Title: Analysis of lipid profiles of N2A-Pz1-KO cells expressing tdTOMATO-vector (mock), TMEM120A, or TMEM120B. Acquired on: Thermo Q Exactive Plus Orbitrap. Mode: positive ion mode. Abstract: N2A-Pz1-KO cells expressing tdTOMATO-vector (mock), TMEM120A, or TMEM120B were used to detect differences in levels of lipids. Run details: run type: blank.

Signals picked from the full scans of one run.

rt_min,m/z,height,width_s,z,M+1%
9.42,326.2686,3.9e5,15,1,21
9.42,314.3413,1.3e5,13,1,25
9.42,442.2947,9.6e4,11,-,-
9.43,336.3256,1.3e5,15,-,-
9.43,341.3047,7.9e4,46,-,-
9.44,372.2165,1.4e5,11,-,-
9.46,380.3365,2.0e5,17,1,21
9.47,355.1900,1.3e5,11,1,22
9.47,307.2238,9.9e4,26,-,-
9.47,377.1717,6.5e4,12,-,-
9.52,526.4309,2.4e5,15,1,34
9.52,391.1300,1.6e5,12,1,23
9.53,426.2633,1.1e5,13,-,-
9.54,370.2009,6.3e6,12,1,24
9.54,375.1560,3.1e6,12,1,24
9.54,353.1743,1.3e6,12,1,24
9.54,398.2321,6.0e5,13,-,-
9.54,413.2065,8.2e4,11,1,29
9.55,440.2790,7.2e5,12,1,29
9.55,321.2395,1.4e5,41,1,20
9.56,454.2946,4.2e5,12,1,31
9.56,399.2355,1.5e5,12,1,16
9.57,337.3137,6.7e4,12,-,-
9.57,311.2548,6.4e4,19,-,-
9.59,319.2839,1.7e5,12,1,21
9.59,384.2162,9.2e4,14,-,-
9.59,341.2656,5.9e4,12,-,-
9.61,336.3104,3.6e5,12,-,-
9.61,482.4047,3.2e5,14,1,28
9.61,306.2999,1.5e5,23,-,-
9.63,406.3885,1.0e5,12,1,27
9.64,316.2843,8.2e4,27,1,23
9.66,450.2763,6.8e5,12,1,29
9.66,363.1715,2.5e5,12,-,-
9.66,385.1534,9.5e4,11,-,-
9.67,464.2921,7.9e5,12,1,28
9.68,408.2294,7.5e4,12,-,-
9.68,364.1749,6.2e4,12,-,-
9.69,343.2112,8.9e4,11,-,-
9.71,352.3206,1.5e5,15,-,-
9.72,438.3786,3.3e5,14,1,25
9.75,360.2319,9.9e4,11,-,-
9.76,315.1741,7.9e5,12,1,26
9.76,320.3156,7.9e4,13,1,22
9.77,337.1559,1.4e5,11,-,-
9.80,672.5252,6.1e4,18,1,38
9.82,395.3558,5.9e4,14,-,-
9.86,394.3524,2.4e5,15,-,-
9.88,628.4991,7.5e4,19,1,33
9.89,371.1010,1.2e5,11,1,28
9.90,554.1758,5.4e5,11,1,43
9.90,309.2396,1.7e5,13,-,-
9.93,420.3316,6.4e4,12,-,-
9.94,540.4469,1.3e5,19,-,-
9.94,584.4730,9.3e4,18,-,-
9.95,374.3626,2.4e5,15,1,25
9.99,350.3262,1.8e5,16,1,23
10.00,333.2996,8.4e4,16,1,21
10.06,496.4204,1.7e5,17,1,26
10.11,337.2708,1.5e5,12,-,-
10.18,682.3622,7.9e5,11,1,39
10.18,710.3937,1.3e5,12,1,41
10.18,315.2526,9.1e4,12,-,-
10.19,654.3312,4.1e6,11,1,39
10.19,637.3046,2.8e6,11,1,35
10.19,738.4248,1.4e6,11,1,42
10.19,724.4092,1.2e6,10,1,41
10.19,668.3466,1.2e5,10,1,39
10.19,697.3373,1.2e5,11,1,35
10.19,675.2603,1.2e5,10,1,38
10.19,659.2863,1.3e6,11,1,36
10.19,452.3940,1.9e5,15,-,-
10.20,697.3619,1.7e5,10,1,36
10.24,309.2757,1.5e5,12,-,-
10.29,330.2999,1.0e5,15,1,18
10.30,408.3679,1.4e5,15,1,26
10.31,313.2733,2.2e5,15,1,20
10.31,356.3519,7.0e4,19,-,-
10.32,400.3781,6.0e4,15,1,29
10.35,357.3836,1.1e5,12,1,24
10.35,371.3993,8.0e4,13,1,26
10.37,305.2475,8.4e4,12,-,-
10.44,364.3417,1.0e5,18,1,23
10.51,621.3101,9.6e4,11,1,37
10.54,440.4096,9.4e5,12,1,29
10.57,628.1943,8.3e5,11,1,55
10.58,331.2839,2.6e5,12,-,-
10.58,348.3105,1.9e5,12,-,-
10.59,353.2659,4.3e5,12,1,20
10.62,327.3367,9.3e4,19,-,-
10.64,349.2371,6.4e4,13,1,27
10.68,304.2608,3.7e5,18,1,19
10.68,314.3050,1.6e5,13,-,-
10.69,303.2891,8.6e4,12,1,20
10.70,320.3156,6.3e4,13,1,19
10.84,337.2709,8.4e4,16,1,21
10.92,323.2945,6.8e4,16,-,-
10.94,355.2840,6.6e4,12,-,-
10.95,408.3082,1.8e5,12,1,24
10.96,395.2765,6.1e4,13,-,-
11.11,328.3207,1.0e5,15,1,22
11.14,353.2659,3.4e5,14,1,19
11.15,568.1914,8.3e4,11,1,42
11.15,305.2447,8.2e4,10,1,19
11.18,431.3841,1.1e5,14,1,32
11.19,702.2130,8.6e5,11,1,65
11.19,473.4310,2.2e5,15,1,30
11.19,360.3469,6.0e4,15,-,-
11.20,487.4467,1.8e5,13,1,30
11.20,436.3993,6.3e4,16,-,-
11.27,306.2763,8.4e4,16,1,23
11.31,351.3230,1.9e5,12,-,-
11.37,902.3937,1.1e5,12,-,-
11.39,972.4718,9.2e4,9,-,-
11.39,885.3666,9.1e4,12,-,-
11.40,907.3490,7.1e4,12,1,63
11.40,903.3970,7.0e4,13,-,-
11.41,393.1692,6.8e4,12,1,21
11.41,973.4752,6.0e4,9,1,35
11.42,301.2110,3.8e5,11,1,20
11.43,310.3099,5.9e5,13,1,23
11.43,478.1773,1.2e5,11,1,30
11.44,402.3380,8.9e4,8,1,27
11.44,431.2453,6.8e4,11,-,-
11.45,376.3416,6.5e5,11,1,23
11.45,341.3046,2.6e5,13,-,-
11.45,332.2918,2.1e5,12,-,-
11.45,407.2933,8.9e4,10,-,-
11.45,355.3678,8.2e4,10,1,27
11.45,335.2551,6.8e4,10,1,26
11.46,359.3151,6.9e5,11,1,23
11.47,404.3729,7.9e4,13,1,28
11.47,446.3470,7.4e4,10,-,-
11.47,381.2969,1.0e6,13,1,23
11.47,437.2867,6.2e5,11,1,23
11.48,432.3315,2.8e6,12,1,25
11.48,460.3626,4.9e5,11,1,28
11.48,383.2129,1.1e5,15,-,-
11.49,488.3941,1.4e5,10,-,-
11.49,355.2837,8.7e4,14,-,-
11.49,392.3728,6.5e4,14,-,-
11.51,502.4097,5.0e5,12,1,30
11.55,516.4255,1.9e5,14,1,33
11.59,342.3362,1.0e5,15,-,-
11.61,351.2865,3.7e5,11,1,23
11.64,311.2940,4.0e5,11,1,24
11.65,356.2791,1.6e5,13,1,22
11.71,358.3074,1.0e5,12,-,-
11.72,336.3255,2.8e5,15,1,24
11.72,776.2312,1.0e6,11,1,65
11.72,372.2561,6.8e4,11,-,-
11.75,643.2096,7.1e4,10,1,59
11.77,393.2901,2.2e5,12,-,-
11.77,351.3253,6.2e4,12,-,-
11.78,492.4040,2.6e6,12,1,34
11.78,413.2655,1.1e6,12,-,-
11.78,436.3414,7.0e5,12,1,30
11.78,424.2543,1.2e5,11,1,21
11.78,478.3884,3.3e6,12,1,32
11.78,464.3728,3.2e5,13,1,31
11.78,383.3149,1.9e5,13,-,-
11.78,642.2094,1.5e5,10,-,-
11.78,422.3257,8.5e4,11,1,27
11.79,391.2836,6.4e6,12,1,27
11.79,418.3519,2.2e5,11,-,-
11.79,423.3073,2.0e5,12,1,30
11.79,407.2277,1.3e5,10,-,-
11.79,494.3324,7.2e4,10,-,-
11.81,414.2688,3.1e5,12,-,-
11.81,429.2097,7.8e4,10,-,-
11.83,417.3760,1.7e5,12,-,-
11.85,371.3150,4.0e6,12,1,24
11.85,325.3095,1.6e6,11,1,23
11.85,472.4354,1.3e6,12,1,32
11.85,388.3415,1.1e6,12,1,25
11.85,393.2965,9.5e5,12,1,25
11.85,343.3201,8.0e4,12,-,-
11.85,365.3021,1.0e6,11,1,23
11.85,416.3727,5.9e5,12,-,-
11.85,444.4040,2.1e5,12,1,28
11.85,360.3466,8.5e4,11,1,22
11.86,388.3778,1.9e5,12,1,24
11.86,402.3571,9.8e4,12,1,29
11.87,458.4197,1.7e6,12,1,30
11.87,468.4405,6.6e5,12,1,32
11.92,374.3622,6.2e4,12,-,-
11.96,327.2889,8.1e4,15,-,-
12.04,552.1962,1.6e5,12,1,35
12.07,312.3255,1.7e5,15,-,-
12.11,495.5686,7.1e4,14,-,-
12.12,613.1625,7.0e4,10,-,-
12.13,405.2993,1.4e5,21,-,-
12.13,370.3675,8.9e4,16,1,31
12.14,542.4318,1.9e5,13,1,14
12.17,398.3734,2.4e5,12,1,26
12.17,376.2970,1.7e5,12,1,33
12.17,439.4615,1.1e5,10,1,40
12.17,697.6571,1.6e5,9,-,-
12.17,612.1626,1.4e5,11,-,-
12.18,540.4252,2.9e6,13,-,-
